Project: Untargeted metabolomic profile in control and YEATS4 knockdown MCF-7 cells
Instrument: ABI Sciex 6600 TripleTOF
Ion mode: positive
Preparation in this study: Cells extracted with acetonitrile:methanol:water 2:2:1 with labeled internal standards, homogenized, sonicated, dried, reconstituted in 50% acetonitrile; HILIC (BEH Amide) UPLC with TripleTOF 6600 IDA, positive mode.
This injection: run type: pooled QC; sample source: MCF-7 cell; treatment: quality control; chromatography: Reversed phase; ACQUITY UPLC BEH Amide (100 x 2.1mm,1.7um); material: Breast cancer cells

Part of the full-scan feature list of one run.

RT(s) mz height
291 422.107 3.6e3
291 559.159 3.6e3
291 253.113 3.3e3
291 261.102 3.3e3
291 390.164 3.3e3
291 287.103 3.2e3
291 269.593 3.2e3
291 138.057 3.1e3
291 154.022 2.9e3
291 115.725 2.7e3
291 521.200 2.4e3
291 428.125 2.4e3
291 318.636 2.1e3
291 69.859 1.8e3
291 636.267 1.7e3
291 652.244 1.7e3
291 388.152 1.7e3
291 472.156 1.6e3
291 386.175 2.5e3
291 401.267 2.5e3
291 81.047 2.1e3
291 236.029 2.0e3
291 195.051 1.6e3
293 342.110 5.0e3
293 130.054 1.7e4
293 211.076 1.6e4
293 174.129 1.1e4
293 172.066 1.0e4
293 102.094 7.8e3
293 304.161 6.1e3
293 84.047 3.9e3
293 279.104 3.1e3
293 255.154 2.1e3
293 106.089 1.6e3
293 171.082 1.6e3
294 157.102 1.5e4
295 300.132 1.4e4
295 123.047 5.7e3
295 366.064 3.8e3
295 215.146 3.3e3
295 276.135 1.9e3
295 302.181 1.7e3
295 198.094 1.6e4
295 110.074 2.8e3
295 293.075 1.9e3
295 156.082 1.9e3
295 348.184 1.6e3
296 213.130 4.4e3
297 184.079 3.1e3
297 152.075 1.6e3
298 227.147 2.3e3
299 298.824 1.6e3
299 248.158 1.7e4
299 160.906 4.6e3
300 576.724 9.9e3
300 676.692 5.5e3
300 776.651 3.7e3
300 350.909 2.9e3
300 677.685 1.7e3
300 696.663 1.7e3
301 376.802 9.5e3
301 276.842 9.4e3
301 258.002 5.5e3
301 714.656 3.0e3
301 814.620 2.9e3
301 876.618 2.0e3
301 595.706 1.7e3
301 745.647 1.7e3
302 286.116 9.1e3
302 574.745 7.0e3
302 294.940 4.2e3
302 378.800 3.6e3
302 295.959 2.1e3
302 227.039 2.1e3
302 972.624 1.9e3
302 645.690 1.8e3
302 713.668 1.7e3
302 208.021 1.6e3
302 412.781 1.5e4
302 194.004 1.5e4
302 179.988 5.6e3
302 387.951 5.2e3
302 291.985 4.7e3
302 225.977 4.1e3
302 806.686 3.8e3
302 864.361 3.3e3
302 196.003 2.3e3
302 242.088 1.9e3
302 790.684 1.8e3
302 1070.599 1.7e3
302 347.955 1.7e3
302 278.962 1.6e3
302 391.964 1.6e3
303 274.863 1.6e4
303 194.911 9.1e3
303 510.761 8.7e3
303 670.751 8.0e3
303 180.877 7.9e3
303 526.794 7.8e3
303 392.921 6.8e3
